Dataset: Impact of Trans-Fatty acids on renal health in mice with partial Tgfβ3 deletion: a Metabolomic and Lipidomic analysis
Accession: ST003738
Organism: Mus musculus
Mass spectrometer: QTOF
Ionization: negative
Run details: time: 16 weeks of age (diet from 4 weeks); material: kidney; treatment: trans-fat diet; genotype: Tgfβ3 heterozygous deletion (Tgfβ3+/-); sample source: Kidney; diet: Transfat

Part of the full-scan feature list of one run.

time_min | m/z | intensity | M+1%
33.53 | 207.919 | 3.3e3 | -
33.53 | 421.840 | 2.5e3 | -
33.53 | 258.984 | 2.4e3 | -
33.53 | 248.884 | 2.3e3 | -
33.53 | 420.843 | 2.2e3 | -
33.53 | 201.894 | 2.2e3 | -
33.53 | 455.792 | 2.1e3 | -
33.53 | 209.927 | 2.1e3 | -
33.53 | 378.980 | 2.1e3 | -
33.53 | 521.777 | 2.0e3 | -
33.53 | 406.858 | 2.0e3 | -
33.53 | 480.812 | 2.0e3 | -
33.53 | 275.904 | 1.9e3 | -
33.53 | 339.873 | 1.8e3 | -
33.53 | 208.984 | 1.8e3 | -
33.53 | 204.894 | 1.7e3 | -
33.53 | 171.875 | 1.6e3 | -
33.53 | 134.915 | 1.5e3 | -
33.53 | 551.797 | 1.5e3 | -
33.53 | 523.780 | 1.4e3 | -
33.53 | 124.929 | 1.4e3 | -
33.53 | 94.981 | 1.3e3 | -
33.53 | 874.941 | 1.2e3 | -
33.53 | 274.861 | 1.2e3 | -
33.53 | 674.956 | 1.2e3 | -
33.53 | 724.953 | 1.1e3 | -
33.55 | 328.983 | 3.7e3 | -
33.55 | 199.900 | 3.0e3 | -
33.55 | 114.949 | 2.8e3 | -
33.55 | 194.989 | 2.5e3 | -
33.55 | 244.984 | 2.4e3 | -
33.55 | 394.976 | 2.4e3 | -
33.55 | 128.899 | 2.3e3 | -
33.55 | 600.970 | 2.3e3 | -
33.55 | 120.938 | 2.1e3 | -
33.55 | 451.970 | 2.1e3 | -
33.55 | 296.990 | 2.1e3 | -
33.55 | 248.963 | 1.9e3 | -
33.55 | 200.989 | 1.8e3 | -
33.55 | 303.862 | 1.8e3 | -
33.55 | 372.974 | 1.7e3 | -
33.55 | 1019.955 | 1.6e3 | -
33.55 | 218.985 | 1.5e3 | -
33.55 | 243.890 | 1.4e3 | -
33.55 | 153.900 | 1.4e3 | -
33.55 | 368.052 | 1.2e3 | -
33.55 | 322.978 | 1.1e3 | -
33.55 | 428.978 | 1.1e3 | -
33.55 | 270.866 | 1.1e3 | -
33.55 | 106.899 | 1.0e3 | -
33.55 | 250.883 | 1.0e3 | -
33.57 | 240.855 | 3.6e3 | -
33.57 | 172.991 | 3.4e3 | -
33.57 | 168.990 | 3.3e3 | -
33.57 | 203.890 | 3.0e3 | -
33.57 | 700.963 | 2.6e3 | -
33.57 | 95.953 | 2.0e3 | -
33.57 | 219.882 | 1.7e3 | -
33.57 | 139.006 | 1.7e3 | -
33.57 | 139.872 | 1.6e3 | -
33.57 | 838.940 | 1.4e3 | -
33.57 | 184.922 | 1.3e3 | -
33.57 | 888.937 | 1.2e3 | -
33.58 | 205.841 | 3.9e3 | -
33.58 | 353.202 | 3.3e3 | -
33.58 | 166.866 | 3.1e3 | -
33.58 | 367.920 | 3.0e3 | -
33.58 | 146.869 | 2.9e3 | -
33.58 | 293.901 | 2.9e3 | -
33.58 | 123.902 | 2.9e3 | -
33.58 | 189.859 | 2.6e3 | -
33.58 | 297.827 | 2.2e3 | -
33.58 | 107.907 | 2.1e3 | -
33.58 | 292.902 | 2.0e3 | -
33.58 | 397.227 | 1.8e3 | -
33.58 | 441.940 | 1.7e3 | -
33.58 | 198.892 | 1.7e3 | -
33.58 | 142.876 | 1.6e3 | -
33.58 | 171.820 | 1.6e3 | -
33.58 | 169.823 | 1.5e3 | -
33.58 | 236.863 | 1.2e3 | -
33.60 | 172.866 | 3.8e3 | -
33.60 | 183.923 | 3.8e3 | -
33.60 | 227.914 | 3.2e3 | -
33.60 | 182.916 | 3.1e3 | -
33.60 | 650.966 | 2.6e3 | -
33.60 | 124.890 | 2.5e3 | -
33.60 | 377.949 | 1.7e3 | -
33.60 | 109.904 | 1.5e3 | -
33.60 | 371.957 | 1.4e3 | -
33.60 | 328.844 | 1.3e3 | -
33.60 | 326.959 | 1.2e3 | -
33.62 | 447.974 | 2.9e3 | 40
33.62 | 226.922 | 2.4e3 | -
33.62 | 337.205 | 1.9e3 | -
33.62 | 257.938 | 1.7e3 | -
33.62 | 345.959 | 1.4e3 | -
33.62 | 400.973 | 1.3e3 | -
33.62 | 89.918 | 1.2e3 | -
33.62 | 268.982 | 1.1e3 | -
33.62 | 359.972 | 1.1e3 | -
33.62 | 302.931 | 1.1e3 | -
33.63 | 366.906 | 2.2e3 | -
33.63 | 788.943 | 1.8e3 | -
33.63 | 150.962 | 1.7e3 | -
33.63 | 381.233 | 1.1e3 | -
33.65 | 202.929 | 2.5e3 | -
33.65 | 253.922 | 2.2e3 | -
33.65 | 188.949 | 1.7e3 | -
33.65 | 162.933 | 1.5e3 | -
33.65 | 466.826 | 1.2e3 | -
33.65 | 186.880 | 9.9e2 | -
33.67 | 420.791 | 1.3e3 | -
33.67 | 298.156 | 1.1e3 | -
33.67 | 264.900 | 1.1e3 | -
33.68 | 269.131 | 1.9e3 | -
33.68 | 378.081 | 1.2e3 | -
33.68 | 145.898 | 9.4e2 | -
33.70 | 154.990 | 3.3e3 | -
33.70 | 224.908 | 2.1e3 | -
33.70 | 460.004 | 1.4e3 | -
33.72 | 353.859 | 2.0e3 | -
33.72 | 117.935 | 1.6e3 | -
33.72 | 189.932 | 1.1e3 | -
33.72 | 175.962 | 1.0e3 | -
33.73 | 123.005 | 3.2e3 | -
33.73 | 638.953 | 2.4e3 | -
33.73 | 268.897 | 2.0e3 | -
33.73 | 144.868 | 1.8e3 | -
33.73 | 538.960 | 1.7e3 | -
33.73 | 498.788 | 1.5e3 | -
33.73 | 191.931 | 1.5e3 | -
33.73 | 541.713 | 1.4e3 | -
33.73 | 194.899 | 1.1e3 | -
33.73 | 74.954 | 1.1e3 | -
33.73 | 260.864 | 1.1e3 | -
33.73 | 291.884 | 9.7e2 | -
33.75 | 688.949 | 3.0e3 | -
33.75 | 738.946 | 2.7e3 | -
33.75 | 588.956 | 2.0e3 | -
33.75 | 438.965 | 1.6e3 | -
33.75 | 188.933 | 1.6e3 | -
33.75 | 137.987 | 1.6e3 | -
33.75 | 451.806 | 1.2e3 | -
33.77 | 118.943 | 2.0e3 | -
33.77 | 488.962 | 1.8e3 | -
33.77 | 152.994 | 1.5e3 | -
33.77 | 162.951 | 1.3e3 | -
33.77 | 164.997 | 9.7e2 | -
33.78 | 130.889 | 3.8e3 | -
33.78 | 221.025 | 2.2e3 | -
33.78 | 388.970 | 1.3e3 | -
33.78 | 127.884 | 1.3e3 | -
33.78 | 216.873 | 1.2e3 | -
33.78 | 252.904 | 1.1e3 | -
33.80 | 105.014 | 3.0e3 | -
33.80 | 323.902 | 1.5e3 | -
33.80 | 192.956 | 1.2e3 | -
33.80 | 660.709 | 1.1e3 | -
33.80 | 206.919 | 1.0e3 | -
33.82 | 177.975 | 1.3e3 | -
33.82 | 282.971 | 1.0e3 | -
33.82 | 218.980 | 9.8e2 | -
33.83 | 455.800 | 2.0e3 | -
33.83 | 207.991 | 1.3e3 | -
33.83 | 131.897 | 1.3e3 | -
33.83 | 146.884 | 1.2e3 | -
33.83 | 163.986 | 9.7e2 | -
33.85 | 469.783 | 1.9e3 | 25
33.85 | 615.714 | 1.4e3 | -
33.85 | 172.881 | 1.2e3 | -
33.85 | 283.923 | 9.7e2 | -
33.87 | 209.006 | 1.2e3 | -
33.87 | 233.949 | 1.1e3 | -
33.87 | 395.781 | 1.1e3 | -
33.88 | 236.952 | 3.8e3 | -
33.88 | 570.716 | 9.7e2 | -
33.90 | 350.860 | 2.0e3 | -
33.90 | 155.989 | 1.5e3 | -
33.90 | 66.995 | 1.4e3 | -
33.92 | 221.947 | 3.6e3 | -
33.92 | 297.903 | 1.9e3 | -
33.92 | 278.854 | 1.5e3 | -
33.93 | 239.907 | 1.5e3 | -
33.93 | 148.964 | 1.1e3 | -
33.93 | 182.986 | 9.4e2 | -
33.95 | 221.967 | 2.3e3 | -
33.95 | 208.984 | 1.2e3 | -
33.95 | 190.874 | 1.0e3 | -
33.97 | 222.970 | 1.0e3 | -
33.97 | 308.879 | 1.0e3 | -
33.97 | 220.937 | 9.8e2 | -
33.98 | 281.968 | 3.5e3 | -
33.98 | 262.912 | 1.3e3 | -
33.98 | 307.969 | 1.3e3 | -
33.98 | 234.914 | 1.2e3 | -
33.98 | 266.970 | 1.1e3 | -
34.00 | 208.915 | 1.5e3 | -
34.00 | 151.890 | 1.5e3 | -
34.02 | 311.963 | 1.7e3 | -
34.02 | 181.977 | 1.7e3 | -
34.02 | 233.948 | 1.2e3 | -
34.03 | 268.948 | 9.6e2 | -
34.05 | 182.915 | 9.7e2 | -
34.07 | 424.784 | 1.3e3 | -
34.08 | 179.911 | 1.2e3 | -
34.10 | 200.998 | 3.0e3 | -
34.10 | 242.949 | 1.0e3 | -
34.12 | 239.905 | 1.9e3 | -
34.12 | 132.941 | 1.4e3 | -
34.12 | 432.002 | 1.1e3 | -
34.13 | 431.978 | 9.5e2 | -
34.15 | 154.991 | 3.5e3 | -
34.20 | 182.917 | 1.1e3 | -
34.22 | 237.978 | 1.4e3 | -
34.22 | 242.947 | 1.2e3 | -
34.23 | 355.987 | 3.6e3 | -
34.23 | 327.972 | 1.7e3 | -
34.25 | 222.971 | 1.1e3 | -
34.28 | 544.966 | 1.5e3 | -
34.30 | 292.984 | 1.5e3 | -
34.32 | 336.864 | 1.8e3 | -
34.35 | 332.175 | 1.2e3 | -
34.38 | 152.994 | 1.5e3 | -
34.38 | 192.956 | 9.5e2 | -
34.40 | 426.892 | 1.5e3 | -
34.40 | 239.018 | 1.1e3 | -
34.43 | 235.926 | 2.9e3 | -
34.43 | 255.945 | 1.0e3 | -
34.45 | 309.921 | 1.1e3 | -
34.48 | 128.975 | 2.2e3 | -
34.48 | 148.965 | 1.0e3 | -
34.50 | 221.969 | 1.9e3 | -
34.52 | 594.963 | 1.8e3 | -
34.52 | 432.004 | 1.1e3 | -
34.53 | 431.005 | 1.9e3 | -
34.53 | 145.897 | 1.1e3 | -
34.53 | 222.973 | 9.8e2 | -
34.57 | 382.989 | 1.0e3 | -
34.58 | 292.987 | 1.2e3 | -
34.60 | 184.003 | 1.7e3 | -
34.60 | 236.968 | 1.3e3 | -
34.60 | 241.072 | 1.1e3 | -
34.60 | 266.969 | 1.0e3 | -
34.62 | 248.081 | 3.5e3 | -
34.65 | 237.944 | 9.9e2 | -
34.68 | 145.946 | 2.2e3 | -
34.68 | 220.938 | 1.0e3 | -
34.72 | 152.994 | 1.6e3 | -
34.72 | 371.007 | 1.1e3 | -
34.72 | 323.902 | 1.0e3 | -
34.72 | 207.990 | 1.0e3 | -
34.73 | 644.959 | 2.2e3 | -
34.73 | 221.968 | 2.2e3 | -
34.73 | 248.582 | 1.3e3 | -
34.75 | 580.964 | 3.7e3 | -
34.75 | 242.949 | 1.2e3 | -
34.77 | 132.906 | 1.0e3 | -
34.82 | 405.047 | 1.1e3 | -
34.87 | 157.000 | 9.5e2 | -
34.88 | 145.947 | 2.5e3 | -
34.93 | 182.916 | 1.0e3 | -
34.95 | 310.986 | 1.5e3 | -
34.97 | 221.969 | 1.9e3 | -
35.03 | 209.006 | 1.1e3 | -
35.05 | 630.961 | 2.9e3 | 21
35.05 | 239.905 | 1.9e3 | -
35.07 | 257.008 | 1.7e3 | -
35.07 | 386.984 | 1.5e3 | -
35.07 | 371.004 | 1.1e3 | -
35.07 | 456.008 | 1.1e3 | -
35.07 | 482.816 | 9.7e2 | -
35.10 | 694.957 | 2.6e3 | -
35.10 | 181.991 | 1.1e3 | -
35.10 | 266.969 | 1.1e3 | -
35.10 | 455.800 | 1.0e3 | -
35.12 | 327.970 | 1.1e3 | -
35.17 | 248.964 | 1.1e3 | -
35.18 | 215.866 | 9.9e2 | -
35.20 | 236.968 | 1.2e3 | -
35.20 | 356.988 | 1.1e3 | -
35.20 | 207.991 | 1.0e3 | -
35.22 | 188.933 | 1.1e3 | -
35.23 | 235.926 | 2.8e3 | -
35.23 | 357.984 | 1.1e3 | -
35.27 | 152.994 | 1.7e3 | -
35.27 | 292.981 | 1.2e3 | -
35.27 | 188.948 | 9.5e2 | -
35.30 | 327.973 | 1.3e3 | -
35.30 | 207.922 | 1.0e3 | -
35.32 | 494.878 | 1.0e3 | -
35.42 | 369.012 | 1.1e3 | -
35.42 | 66.995 | 1.0e3 | -
35.42 | 350.859 | 9.6e2 | -
35.45 | 154.991 | 3.0e3 | -
35.48 | 222.973 | 9.6e2 | -
35.58 | 327.971 | 1.3e3 | -
35.62 | 236.951 | 2.2e3 | -
35.62 | 181.977 | 1.2e3 | -
35.63 | 218.885 | 1.4e3 | -
35.67 | 221.969 | 1.5e3 | -
35.72 | 209.006 | 1.0e3 | -
35.73 | 207.976 | 1.0e3 | -
35.75 | 181.992 | 1.1e3 | -
35.75 | 384.953 | 1.0e3 | -
35.83 | 255.943 | 1.3e3 | -
35.83 | 236.967 | 1.1e3 | -
35.83 | 297.906 | 1.0e3 | -
35.92 | 221.973 | 1.5e3 | -
35.95 | 744.952 | 2.5e3 | -
36.03 | 297.902 | 1.2e3 | -
36.05 | 151.890 | 1.3e3 | -
36.08 | 384.954 | 9.9e2 | -
36.10 | 353.859 | 1.1e3 | -
36.17 | 152.994 | 1.5e3 | -
36.25 | 297.903 | 1.1e3 | -
36.32 | 253.920 | 1.9e3 | -
36.33 | 102.934 | 1.2e3 | -
36.42 | 327.968 | 1.0e3 | -
36.42 | 323.902 | 1.0e3 | -
36.48 | 310.986 | 1.1e3 | -
36.52 | 330.976 | 1.2e3 | -
36.52 | 292.980 | 1.1e3 | -
36.63 | 221.972 | 1.5e3 | -
36.70 | 248.964 | 1.1e3 | -
36.75 | 154.991 | 2.7e3 | -
36.77 | 188.949 | 1.1e3 | -
36.92 | 327.185 | 1.0e3 | -
36.92 | 102.934 | 9.6e2 | -
36.98 | 152.995 | 1.2e3 | -
36.98 | 255.946 | 1.1e3 | -
37.07 | 240.061 | 1.1e3 | -
37.08 | 236.950 | 1.5e3 | -
37.13 | 336.862 | 1.1e3 | -
37.23 | 181.977 | 1.1e3 | -
37.23 | 330.978 | 1.1e3 | -
37.23 | 209.006 | 9.6e2 | -
37.25 | 152.994 | 1.2e3 | -
37.28 | 297.903 | 1.0e3 | -
37.28 | 218.885 | 9.8e2 | -
37.33 | 239.905 | 2.2e3 | -
37.35 | 164.943 | 1.1e3 | -
37.35 | 207.991 | 9.9e2 | -
37.40 | 235.926 | 2.1e3 | -
37.50 | 248.963 | 9.8e2 | -
37.53 | 145.897 | 1.1e3 | -
37.55 | 158.941 | 9.5e2 | -
37.62 | 242.976 | 1.0e3 | -
37.65 | 207.975 | 1.0e3 | -
37.67 | 176.950 | 1.0e3 | -
37.77 | 221.975 | 1.0e3 | -
37.77 | 230.986 | 9.6e2 | -
37.78 | 289.908 | 9.5e2 | -
37.90 | 158.940 | 9.7e2 | -
37.93 | 102.934 | 1.1e3 | -
37.95 | 207.920 | 1.0e3 | -
37.97 | 297.902 | 9.6e2 | -
37.98 | 152.994 | 1.2e3 | -
38.03 | 176.952 | 9.7e2 | -
38.05 | 255.944 | 1.1e3 | -
38.10 | 221.971 | 1.2e3 | -
38.23 | 336.861 | 1.4e3 | -
38.30 | 102.934 | 1.3e3 | -
38.35 | 236.968 | 1.1e3 | -
38.38 | 221.969 | 1.1e3 | -
38.45 | 176.951 | 1.1e3 | -
38.57 | 311.963 | 1.0e3 | -
38.57 | 207.976 | 1.0e3 | -
38.57 | 106.992 | 9.5e2 | -
38.58 | 248.963 | 1.2e3 | -
38.68 | 269.131 | 1.0e3 | -
38.83 | 255.944 | 1.0e3 | -
38.90 | 297.902 | 1.0e3 | -
38.92 | 310.986 | 9.4e2 | -
39.00 | 235.926 | 2.2e3 | -
39.10 | 221.969 | 1.2e3 | -
39.10 | 336.862 | 1.1e3 | -
39.20 | 221.975 | 1.1e3 | -
39.27 | 257.008 | 1.3e3 | -
39.32 | 161.895 | 1.0e3 | -
39.50 | 330.975 | 9.6e2 | -
39.57 | 221.970 | 1.2e3 | -
39.63 | 262.912 | 1.1e3 | -
39.70 | 221.970 | 1.0e3 | -
39.75 | 152.995 | 1.1e3 | -
39.78 | 327.959 | 1.0e3 | -
39.82 | 93.035 | 2.3e3 | -
39.85 | 121.029 | 3.7e3 | -
39.93 | 92.027 | 1.7e3 | -
